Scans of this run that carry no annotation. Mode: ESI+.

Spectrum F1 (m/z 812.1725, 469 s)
strong (>30%): 810.651 809.650 788.670 787.667 184.073
medium (5-30%): 812.161 777.593 776.592 752.586 751.580 750.575 653.605 652.600 626.583

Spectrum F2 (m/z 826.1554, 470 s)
strong (>30%): 826.153 813.680 184.074
medium (5-30%): 816.697 815.694 815.666 814.707 814.680 808.670 766.575 653.598 646.612 628.606 185.076

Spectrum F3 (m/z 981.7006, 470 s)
strong (>30%): 787.666
medium (5-30%): 981.696 184.073

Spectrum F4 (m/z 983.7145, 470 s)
strong (>30%): 789.672
medium (5-30%): 983.701 788.672 184.073
weak (<5%): 788.604 787.669 185.077

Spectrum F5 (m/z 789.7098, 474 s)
strong (>30%): 185.076 184.073
medium (5-30%): 771.664 186.077
weak (<5%): 787.135 125.000

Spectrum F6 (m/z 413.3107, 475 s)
strong (>30%): 413.312 293.004 232.983
medium (5-30%): 404.306 311.017 264.267 251.000 162.947
weak (<5%): 353.054 353.039 240.031 222.020 217.020 148.891

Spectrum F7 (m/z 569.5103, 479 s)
strong (>30%): 551.513 313.277
medium (5-30%): 551.541 551.482 509.346 448.993 313.261
weak (<5%): 467.010

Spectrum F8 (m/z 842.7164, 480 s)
strong (>30%): 784.603 784.579 184.073
medium (5-30%): 839.958 835.661 824.689 784.636 766.650 662.630 657.560 185.080
weak (<5%): 59.064

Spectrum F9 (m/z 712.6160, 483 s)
strong (>30%): 523.470 467.367 453.355 439.340
medium (5-30%): 677.553 551.487 537.502 537.479 495.401 439.313 425.331 411.302 369.352 118.088

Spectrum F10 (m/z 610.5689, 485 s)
strong (>30%): 575.500 313.270
medium (5-30%): 400.979 355.069 339.290 337.271 311.260 266.994 236.238 59.065
weak (<5%): 95.085 59.074

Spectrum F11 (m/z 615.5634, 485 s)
strong (>30%): 580.529
medium (5-30%): 615.567 578.519 342.300 341.294 340.293 316.283 315.279 314.277 313.275
weak (<5%): 598.546 579.526 339.290

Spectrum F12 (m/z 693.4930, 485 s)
strong (>30%): 693.503 633.475 321.210
medium (5-30%): 576.580 377.238 295.191
weak (<5%): 594.582 577.435 576.556 573.450 339.221 313.197 236.234 59.062

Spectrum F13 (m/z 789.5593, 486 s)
strong (>30%): 195.036 184.073
medium (5-30%): 789.563 185.078
weak (<5%): 787.137 186.078 116.968

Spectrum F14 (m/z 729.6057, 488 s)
strong (>30%): 729.599
medium (5-30%): 671.506 603.525 339.292 184.071 59.063
weak (<5%): 712.446 694.628 693.499 670.513 644.552 644.528 603.539 456.375

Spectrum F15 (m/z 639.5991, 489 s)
strong (>30%): 604.538 340.294 339.290
medium (5-30%): 622.548

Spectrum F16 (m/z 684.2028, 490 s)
strong (>30%): 684.203
medium (5-30%): 429.088 355.071 341.018 221.085
weak (<5%): 489.056 400.987 359.028 295.105 281.049 266.999 207.033 147.066 73.048

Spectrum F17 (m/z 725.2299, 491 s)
strong (>30%): 725.230
medium (5-30%): 643.522 621.039 427.011 59.063
weak (<5%): 666.489 664.994 603.060 603.021 577.516 542.482 448.999 445.025 232.986

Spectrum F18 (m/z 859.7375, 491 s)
strong (>30%): 801.685
medium (5-30%): 859.736 184.073

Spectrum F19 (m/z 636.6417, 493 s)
strong (>30%): 636.638
medium (5-30%): 618.616 601.519 339.291 337.272 59.062
weak (<5%): 619.527 578.592 560.577 264.268 250.255 69.069

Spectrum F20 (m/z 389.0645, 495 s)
strong (>30%): 195.036
medium (5-30%): 389.066 371.055 116.968
weak (<5%): 134.979

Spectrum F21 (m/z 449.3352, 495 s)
strong (>30%): 449.334 195.035 59.063
medium (5-30%): 420.321 419.330 253.088 197.039 196.042 116.966
weak (<5%): 368.338 254.098

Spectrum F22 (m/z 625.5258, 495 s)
strong (>30%): 625.533
medium (5-30%): 607.608 295.094 237.085 222.091 221.082 59.062
weak (<5%): 608.202 590.523 431.100 370.129 281.052 195.031 147.062

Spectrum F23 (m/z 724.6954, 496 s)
strong (>30%): 724.691
medium (5-30%): 59.063
weak (<5%): 689.499 666.644 648.624 621.051 621.033 609.577 603.028 577.530 451.350 427.006 364.265 361.274

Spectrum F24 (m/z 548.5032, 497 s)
strong (>30%): 548.500 475.412 419.352 149.059
medium (5-30%): 531.477 167.070 163.114 107.049
weak (<5%): 219.174 205.123

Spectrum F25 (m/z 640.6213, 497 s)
strong (>30%): 640.619 622.609
medium (5-30%): 605.538 550.624 371.053 282.279
weak (<5%): 604.594 341.294 340.292 339.287 318.302 300.287 264.270 195.036

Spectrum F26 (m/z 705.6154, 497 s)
strong (>30%): 184.071 59.064
medium (5-30%): 410.325 60.069

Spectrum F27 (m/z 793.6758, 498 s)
strong (>30%): 735.619 735.565 184.071
medium (5-30%): 776.641 760.568 758.579 734.615 733.552 652.531 608.554 607.554 186.071 185.082 59.062

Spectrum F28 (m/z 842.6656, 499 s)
strong (>30%): 784.579 184.074
medium (5-30%): 824.711 185.077

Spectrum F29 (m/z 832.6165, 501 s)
strong (>30%): 832.610 774.640
medium (5-30%): 827.714 826.684 815.711 774.586 691.599 448.356 385.275 184.073
weak (<5%): 825.678 773.493 649.540 649.507

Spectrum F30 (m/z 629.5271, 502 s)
strong (>30%): 594.550 524.477 496.450 468.415 440.375 412.341 384.316 383.316 356.291 355.292 59.063
medium (5-30%): 552.503 411.340 355.064

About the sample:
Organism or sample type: Homo sapiens
Study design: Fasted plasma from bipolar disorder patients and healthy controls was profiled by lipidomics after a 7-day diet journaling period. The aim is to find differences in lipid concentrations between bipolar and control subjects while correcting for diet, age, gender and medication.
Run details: clinical group: bipolar disorder (type I); material: fasted plasma; method: positive mode QTOF
Title: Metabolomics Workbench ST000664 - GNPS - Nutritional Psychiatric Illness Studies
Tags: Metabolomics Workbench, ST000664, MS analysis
